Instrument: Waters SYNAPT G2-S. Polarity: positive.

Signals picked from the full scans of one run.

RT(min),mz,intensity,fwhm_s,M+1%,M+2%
2.23,646.1670,4.7e2,17,-,-
2.32,193.1078,4.6e3,17,-,-
2.32,455.0880,4.4e3,29,20,-
2.32,841.1572,1.5e3,24,-,-
2.32,176.0665,9.8e2,20,-,-
2.32,149.0223,8.3e2,20,-,-
2.32,257.1469,8.3e2,29,-,-
2.32,367.1103,8.0e2,33,-,-
2.32,337.5742,7.6e2,20,-,-
2.32,236.9905,7.1e2,24,-,-
2.32,169.9855,5.7e2,32,-,-
2.32,526.9499,5.3e2,25,-,-
2.32,371.0373,4.9e2,29,-,-
2.32,833.2530,3.9e2,32,-,-
2.38,136.0392,5.2e3,20,-,-
2.38,175.0477,4.0e3,20,-,-
2.38,314.5808,2.1e3,24,-,-
2.38,281.5660,1.9e3,24,-,-
2.38,535.1854,1.7e3,32,-,-
2.38,408.0915,1.5e3,20,-,-
2.38,127.0386,1.4e3,32,-,-
2.38,154.0495,1.3e3,25,-,-
2.38,204.0555,1.3e3,49,-,-
2.38,398.0757,1.2e3,20,-,-
2.38,159.0653,1.0e3,32,-,-
2.38,347.0818,8.8e2,32,-,-
2.38,434.1192,7.2e2,17,-,-
2.38,191.9410,7.2e2,32,-,-
2.38,162.0758,6.1e2,24,-,-
2.38,205.0021,5.6e2,32,-,-
2.38,268.9093,5.3e2,20,-,-
2.38,545.1316,5.3e2,20,-,-
2.46,390.0929,4.4e3,24,41,-
2.46,819.1709,3.0e3,24,38,-
2.46,305.5763,2.5e3,24,-,-
2.46,813.1548,2.4e3,24,42,-
2.46,223.1072,2.3e3,29,-,-
2.46,361.0925,2.1e3,29,-,-
2.46,828.1189,2.1e3,24,70,-
2.46,167.1176,1.8e3,42,-,-
